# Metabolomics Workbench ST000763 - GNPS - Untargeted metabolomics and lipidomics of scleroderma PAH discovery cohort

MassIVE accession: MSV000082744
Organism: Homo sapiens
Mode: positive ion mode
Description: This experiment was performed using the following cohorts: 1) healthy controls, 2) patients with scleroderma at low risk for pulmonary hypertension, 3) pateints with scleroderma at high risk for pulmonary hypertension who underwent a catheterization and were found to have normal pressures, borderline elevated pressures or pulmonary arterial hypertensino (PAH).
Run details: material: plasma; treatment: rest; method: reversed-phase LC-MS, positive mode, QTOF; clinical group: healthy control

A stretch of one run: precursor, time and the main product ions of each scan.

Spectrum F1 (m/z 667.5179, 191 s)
<x>88.0759 88.1160 309.2108 323.2236 383.2452 607.4935 649.5051 665.3819 667.5135</x>
<rel>10 1 15 19 5 14 1 1 100</rel>

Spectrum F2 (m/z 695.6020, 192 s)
<x>100.1114 116.1076 350.2987 351.3084 355.2074 580.5117 580.5419 635.4507 635.4930 695.6019</x>
<rel>4 2 4 100 4 5 14 17 2 53</rel>

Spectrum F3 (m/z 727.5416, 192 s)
<x>309.2103 323.2263 383.2456 443.2669 607.4960 667.5160 727.5361</x>
<rel>14 9 6 16 9 100 10</rel>

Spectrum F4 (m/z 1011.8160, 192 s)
<x>309.2041 401.2590 621.4940 635.4850 667.5204 727.5392 951.6177 951.7080 951.7851 1011.8131</x>
<rel>4 2 2 4 94 10 4 2 3 100</rel>

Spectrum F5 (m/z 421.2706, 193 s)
<x>84.0838 100.1121 112.9996 143.1550 154.9299 169.0256 198.9603 198.9948 253.2464 256.9388 256.9658 257.0008 280.1245 300.9927 314.0026 320.2033 321.1434 322.1615 322.2270 325.0424 326.0443 337.1796 338.1443 338.1840 338.2023 338.2193 338.9597 339.2027 361.2027 380.2294 421.2705</x>
<rel>3 4 23 6 2 100 3 3 3 3 3 16 2 4 4 3 8 5 3 4 10 3 2 7 6 5 3 21 3 3 96</rel>

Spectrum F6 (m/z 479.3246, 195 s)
<x>59.0621 83.0852 88.0768 88.1130 89.0814 89.1173 281.1542 309.2097 315.0146 323.2193 350.1762 353.2095 356.0714 378.1802 378.1994 380.2154 383.2405 392.2129 396.1907 396.2286 419.2648 435.0347 437.2469 479.3245</x>
<rel>22 1 10 11 1 2 1 1 1 2 1 1 2 1 1 1 2 1 3 1 3 1 1 100</rel>

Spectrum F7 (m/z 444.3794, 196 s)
<x>59.0629 100.1122 102.1292 133.0782 217.9693 310.2112 315.1795 323.2266 324.2289 381.3921 384.2575 399.2523 409.3634 427.2548 427.3099 444.3785</x>
<rel>41 7 1 1 1 3 2 3 10 1 3 4 1 2 2 100</rel>

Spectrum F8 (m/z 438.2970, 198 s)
<x>112.9997 169.0253 239.1479 253.2519 421.2717 421.3506 438.2970</x>
<rel>16 76 5 2 100 4 23</rel>

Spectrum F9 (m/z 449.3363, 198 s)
<x>59.0628 100.1108 238.9540 266.1217 349.2175 350.1782 350.2218 366.1748 366.2081 366.2329 389.2577 393.0750 414.3307 449.3361</x>
<rel>46 1 2 2 2 2 1 2 3 2 5 2 7 100</rel>

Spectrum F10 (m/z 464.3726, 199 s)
<x>59.0619 73.0460 74.0989 84.0929 100.1137 163.0740 171.1387 207.0335 223.0618 297.2748 321.1857 341.0199 343.0154 381.1676 401.3011 404.2320 405.2295 429.0875 431.0703 431.0835 447.0949 447.1173 447.3322 447.3546 464.3695</x>
<rel>3 2 73 6 25 3 4 5 26 9 8 2 8 6 8 8 4 36 7 4 7 22 2 9 100</rel>

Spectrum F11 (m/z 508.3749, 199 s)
<x>70.0732 88.0772 88.1134 100.1121 117.1070 239.1504 379.1820 404.2044 421.2761 450.2774 473.4020 491.2213</x>
<rel>2 68 100 14 3 2 3 12 6 5 3 6</rel>

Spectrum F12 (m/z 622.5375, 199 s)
<x>88.1133 100.1134 177.0897 245.2279 279.2329 405.3559 413.2468 435.3505 505.4234 505.4504 523.4223 523.4443 535.3384 551.4861 559.4657 559.4817 562.3835 563.3338 577.4723 577.4891 587.3231 587.4993 587.5215 605.4146 605.4762 605.5126 605.5552 622.5358</x>
<rel>1 15 1 1 2 1 3 1 1 1 1 2 2 1 5 1 3 1 2 11 1 6 4 1 4 1 1 100</rel>

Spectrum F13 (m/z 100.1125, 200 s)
<x>53.0418 55.0578 83.0875 100.1140</x>
<rel>4 100 70 53</rel>

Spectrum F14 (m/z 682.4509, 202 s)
<x>59.0627 307.1222 353.1877 531.2709 581.2764 619.4315 637.3401 665.3313 665.3616 682.4500</x>
<rel>7 3 7 3 16 3 100 5 3 75</rel>

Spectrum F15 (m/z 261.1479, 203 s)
<x>96.9606 98.9771 99.9780 128.0605 139.9971 141.0037 158.9965 159.0288 159.9966 160.0355 160.0480 200.0296 201.0318 201.0649 261.1455</x>
<rel>5 100 28 3 10 24 36 20 32 3 10 27 38 46 12</rel>

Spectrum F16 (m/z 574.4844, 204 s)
<x>93.0701 100.1117 123.1139 173.1311 195.1146 205.1947 207.1351 245.2251 259.2022 263.2027 277.2011 277.2186 279.2328 423.3161 437.3385 441.3530 455.3404 459.3534 473.3615 475.3864 521.4363 521.4683 539.4393 539.4686 557.4539 574.4788</x>
<rel>2 11 4 2 2 3 2 3 2 4 3 22 16 6 12 2 3 2 5 4 8 4 11 5 89 100</rel>

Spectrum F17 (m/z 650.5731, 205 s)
<x>55.0608 83.0905 88.1136 100.1132 184.0609 279.2243 279.2364 352.1756 370.1906 378.3573 533.4572 533.4773 587.4080 590.2901 590.3552 590.4103 650.5698</x>
<rel>1 2 1 19 1 2 1 4 10 1 2 1 1 2 1 6 100</rel>

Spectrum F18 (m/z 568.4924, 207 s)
<x>67.0563 81.0759 100.1143 119.0848 137.1393 147.1132 159.1169 187.1470 207.1710 251.2082 263.2072 279.2313 377.3435 391.3622 399.3490 399.3899 415.3418 415.3554 417.3764 433.3580 469.3853 479.4239 487.4520 497.4345 505.4797 508.2451 508.2721 515.4443 533.4521 533.4927 550.3804 551.2748 551.3792 551.4410 551.4711 568.4862</x>
<rel>3 3 4 3 2 4 3 2 4 2 4 22 2 6 3 5 2 5 3 7 2 8 4 41 6 3 3 36 100 5 3 3 4 6 36 54</rel>

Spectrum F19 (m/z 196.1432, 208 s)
<x>54.9417 59.0669 69.9605 69.9676 71.9404 73.0289 112.0473 112.0575 113.9514 137.1042 154.0981 154.9774 196.1447</x>
<rel>11 5 3 3 15 9 21 4 100 5 17 99 41</rel>

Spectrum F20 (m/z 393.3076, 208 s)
<x>55.0558 57.0692 59.0655 72.0901 100.1122 113.1302 114.1338 149.0219 150.0266 151.0281 167.0284 168.0342 168.0428 169.0350 180.0458 222.0895 238.1667 262.1548 280.1632 281.1733 309.1953 310.1518 310.1638</x>
<rel>3 3 5 6 12 5 4 100 71 64 3 25 4 9 4 6 3 5 5 10 5 10 4</rel>

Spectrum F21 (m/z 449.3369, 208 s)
<x>59.0630 83.0502 127.0883 323.2306 350.2135 386.9883 417.2356 432.3404 449.3378</x>
<rel>56 1 2 4 13 2 2 3 100</rel>

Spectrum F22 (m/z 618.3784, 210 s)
<x>88.0782 88.1139 119.0851 263.1315 307.1240 397.2064 411.1775 411.1983 454.1722 531.2723 559.1755 577.2164</x>
<rel>19 51 16 7 3 21 5 4 5 100 8 7</rel>

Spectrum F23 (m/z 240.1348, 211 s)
<x>82.0280 85.0419 110.0268 111.0247 127.0867 149.0244 152.0684 158.0121 180.9756 181.0639 198.0926 223.1013 223.1579 240.1360</x>
<rel>2 21 1 4 39 8 1 5 5 4 10 2 1 100</rel>

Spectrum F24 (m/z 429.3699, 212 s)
<x>59.0677 88.1136 100.1098 101.1102 101.1164 165.0923 271.1523 341.0112 383.3272 429.3702</x>
<rel>13 14 9 6 3 96 14 4 13 100</rel>

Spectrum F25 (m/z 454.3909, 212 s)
<x>100.1149 102.1276 221.2234 279.2327 297.2338 355.2183 355.2388 401.3447 413.2638 419.3502 419.3856 437.3706 454.3943</x>
<rel>16 4 8 8 4 4 4 30 100 14 3 9 11</rel>

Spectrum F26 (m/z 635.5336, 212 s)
<x>59.0632 100.1125 337.2017 355.2152 513.3294 573.3833 575.3079 575.3773 577.4790 599.3944 618.3817 635.5361</x>
<rel>17 2 4 13 1 4 2 1 2 1 2 100</rel>

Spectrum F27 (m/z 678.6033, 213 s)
<x>83.0877 100.1126 101.1132 184.0712 561.4951 561.5192 579.5059 600.4263 615.4247 618.1992 618.3572 618.3821 618.4479 642.4195 678.6009</x>
<rel>1 17 1 1 2 1 2 1 2 1 2 4 8 1 100</rel>

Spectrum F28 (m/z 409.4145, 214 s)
<x>57.0730 71.0883 83.0882 100.1132 101.1059 113.1296 114.1335 149.0240 150.0282 167.0339 168.0364 227.1404 261.1520 279.1495 279.1673 280.1635 310.1885 310.3091 326.1856 350.1710 392.2887 409.4188</x>
<rel>3 5 4 37 4 4 2 100 57 12 6 3 5 5 5 11 3 4 6 3 95 22</rel>

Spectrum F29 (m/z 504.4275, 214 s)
<x>133.0656 149.0184 164.0781 165.0912 353.2189 428.3667 446.3732 504.4311</x>
<rel>5 2 3 6 3 100 39 34</rel>

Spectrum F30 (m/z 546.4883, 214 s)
<x>83.0844 83.0901 100.1125 164.0761 385.2549 428.3608 429.3691 446.3840 447.3715 447.3900 459.3292 459.3564 486.2946 493.3909 511.3643 529.3781 546.4854</x>
<rel>2 2 68 2 5 4 26 3 5 5 3 2 2 2 2 5 100</rel>

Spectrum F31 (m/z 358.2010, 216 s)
<x>91.0595 100.1162 152.0603 196.9137 215.0264 228.0987 229.0436 247.0526 256.9656 297.9815 341.0924</x>
<rel>2 2 3 4 3 4 17 7 24 3 100</rel>

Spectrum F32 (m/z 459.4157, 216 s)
<x>59.0620 59.0739 88.1188 100.1164 301.1474 459.4142</x>
<rel>85 26 26 6 29 100</rel>

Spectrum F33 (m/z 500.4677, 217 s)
<x>83.0853 83.1085 88.0748 100.1134 365.3212 365.3549 383.3559 401.3606 401.3692 465.2657 483.2792 500.4668</x>
<rel>4 1 2 57 1 2 4 1 3 3 3 100</rel>

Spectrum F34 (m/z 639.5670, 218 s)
<x>59.0621 88.0761 100.1110 101.1102 210.1544 406.2238 522.4275 540.2825 540.4137 540.4819 579.3575 579.4221 581.3994 583.2590 603.4028 603.4334 603.4561 603.5244 621.4130 639.5674</x>
<rel>12 1 4 1 2 1 2 1 6 1 1 2 2 3 4 7 3 1 3 100</rel>

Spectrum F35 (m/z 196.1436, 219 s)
<x>54.9376 69.9614 71.9408 73.0321 84.0812 110.9871 112.0514 113.9514 136.0520 154.0894 154.1007 154.9768 179.0942 179.1157 196.1461</x>
<rel>6 13 17 5 2 3 16 100 4 3 6 75 4 5 31</rel>

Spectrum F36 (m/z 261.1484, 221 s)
<x>97.0017 98.9766 99.9778 99.9935 101.9564 140.0004 141.0079 158.9970 159.0288 160.0021 160.0353 200.0604 201.0328 201.0583 220.0556 220.1038</x>
<rel>14 100 13 7 7 43 25 12 21 36 9 3 7 41 17 7</rel>

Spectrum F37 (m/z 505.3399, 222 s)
<x>59.0616 59.0698 101.1223 115.0836 133.0668 187.1481 338.2152 338.2321 357.0448 429.3658 442.9347 447.1150 447.3896 488.2501 488.2906 503.7162 505.3398</x>
<rel>12 2 2 7 14 9 1 3 2 2 7 7 3 15 2 5 100</rel>

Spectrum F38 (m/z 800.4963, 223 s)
<x>59.0629 100.1106 167.0312 184.0710 392.2771 715.3945 738.4496 800.4962</x>
<rel>6 2 1 3 3 2 3 100</rel>

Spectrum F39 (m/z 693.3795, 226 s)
<x>59.0661 100.1116 101.1149 633.1633 633.3906 633.4229 633.4562 693.3813</x>
<rel>7 2 3 4 10 22 8 100</rel>

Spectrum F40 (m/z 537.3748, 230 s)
<x>59.0652 100.1144 100.1207 101.1124 111.0441 129.0519 147.0659 239.2426 257.2422 281.0515 385.2930 403.3068 438.3767 450.2754 479.1383 504.1046 519.2983 520.1285 520.2427 537.3696</x>
<rel>6 3 3 2 2 15 14 16 7 38 43 100 6 4 7 5 5 23 2 67</rel>
